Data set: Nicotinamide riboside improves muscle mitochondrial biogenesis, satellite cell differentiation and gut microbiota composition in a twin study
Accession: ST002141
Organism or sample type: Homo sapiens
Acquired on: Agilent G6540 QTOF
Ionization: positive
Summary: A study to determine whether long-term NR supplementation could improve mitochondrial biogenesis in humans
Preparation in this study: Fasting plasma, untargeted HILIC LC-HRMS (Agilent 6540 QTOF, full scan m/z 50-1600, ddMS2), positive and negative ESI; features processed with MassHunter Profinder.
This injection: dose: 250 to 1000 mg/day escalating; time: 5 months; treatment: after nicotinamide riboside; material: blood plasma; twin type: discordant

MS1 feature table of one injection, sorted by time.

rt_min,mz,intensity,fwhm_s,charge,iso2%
0.99,330.230,1.8e3,2,-,-
0.99,244.191,1.7e3,16,1,-
0.99,483.408,1.5e3,43,-,-
0.99,336.320,1.4e3,19,-,-
0.99,767.555,1.1e3,3,-,-
0.99,203.063,9.6e2,7,-,-
0.99,257.226,6.6e2,8,-,-
0.99,741.591,5.7e2,4,-,-
1.00,751.574,1.7e3,4,1,-
1.00,340.348,8.3e2,6,-,-
1.00,229.200,7.0e2,6,-,-
1.00,123.099,5.4e2,8,-,-
1.00,283.174,4.8e2,4,-,-
1.01,343.294,1.7e3,3,-,-
1.01,410.290,8.4e2,3,1,-
1.01,462.319,5.6e2,10,-,-
1.01,166.123,4.0e2,5,-,-
1.01,178.158,3.9e2,14,-,-
1.02,723.541,2.0e3,6,-,-
1.02,741.530,2.0e3,6,1,23
1.02,125.000,6.4e2,9,-,-
1.02,100.112,4.8e2,6,-,-
1.02,116.071,4.3e2,6,-,-
1.03,308.186,1.3e3,3,-,-
1.03,1432.158,1.1e3,3,1,56
1.03,708.497,6.9e2,18,-,-
1.03,1461.133,6.9e2,5,1,-
1.03,628.498,6.8e2,13,-,-
1.03,1430.142,6.6e2,3,1,-
1.03,557.440,4.9e2,6,-,-
1.03,803.491,4.2e2,7,-,-
1.04,739.513,1.2e3,7,1,-
1.04,384.275,1.1e3,4,1,-
1.04,1402.113,8.5e2,4,1,-
1.04,792.456,7.5e2,4,1,50
1.04,828.432,6.7e2,5,-,-
1.04,779.532,6.0e2,4,-,-
1.04,162.128,5.9e2,23,-,-
1.04,1485.135,4.9e2,5,1,-
1.04,513.816,4.4e2,10,-,-
1.05,274.201,2.1e3,2,-,-
1.05,724.543,8.5e2,8,-,-
1.05,173.165,7.9e2,4,-,-
1.05,398.374,7.8e2,9,-,-
1.05,1392.128,6.3e2,3,1,-
1.05,340.351,4.7e2,6,-,-
1.05,132.064,4.5e2,4,-,-
1.05,211.142,4.2e2,5,-,-
1.05,747.565,3.9e2,6,-,-
1.06,699.543,1.7e3,6,1,-
1.06,394.208,5.8e2,5,-,-
1.06,1390.112,3.8e2,2,-,-
1.07,1378.107,1.1e3,4,1,-
1.07,356.192,1.1e3,2,-,-
1.07,1376.088,1.0e3,3,1,-
1.07,113.107,5.7e2,4,-,-
1.07,111.091,5.3e2,21,-,-
1.07,829.680,4.4e2,7,-,-
1.08,251.103,1.2e3,2,-,-
1.08,273.218,9.9e2,7,-,-
1.08,688.537,9.6e2,7,-,-
1.08,740.515,6.1e2,4,-,-
1.08,836.608,4.4e2,5,-,-
1.08,830.683,3.9e2,5,-,-
1.09,713.499,8.6e2,4,1,-
1.09,365.345,4.9e2,9,-,-
1.09,347.315,4.8e2,9,-,-
1.10,697.522,1.3e3,5,-,-
1.10,370.249,1.1e3,2,-,-
1.10,571.461,9.9e2,47,-,-
1.10,707.490,7.8e2,19,-,-
1.10,360.226,7.0e2,4,-,-
1.10,408.331,5.6e2,7,-,-
1.10,800.405,4.1e2,4,-,-
1.11,143.122,1.1e3,2,-,-
1.11,659.513,8.9e2,8,-,-
1.11,377.188,6.9e2,4,-,-
1.11,243.135,5.7e2,10,-,-
1.11,695.507,5.5e2,4,-,-
1.11,440.384,5.5e2,5,-,-
1.12,333.300,8.1e2,11,-,-
1.12,488.279,7.5e2,4,-,-
1.12,378.327,7.0e2,18,-,-
1.12,679.508,6.5e2,10,-,-
1.12,242.223,5.6e2,4,-,-
1.12,352.323,5.0e2,4,-,-
1.12,128.107,4.9e2,7,-,-
1.12,382.314,4.0e2,5,-,-
1.13,336.317,1.2e3,13,-,-
1.13,391.285,7.1e2,13,-,-
1.13,164.103,5.9e2,6,-,-
1.13,364.309,5.6e2,3,-,-
1.13,289.291,4.5e2,6,-,-
1.13,744.581,4.4e2,9,-,-
1.13,279.161,4.0e2,3,-,-
1.14,358.259,1.7e3,4,1,-
1.14,472.304,9.3e2,4,-,-
1.14,746.568,6.2e2,15,-,-
1.14,672.525,4.8e2,47,-,-
1.14,710.205,4.4e2,6,-,-
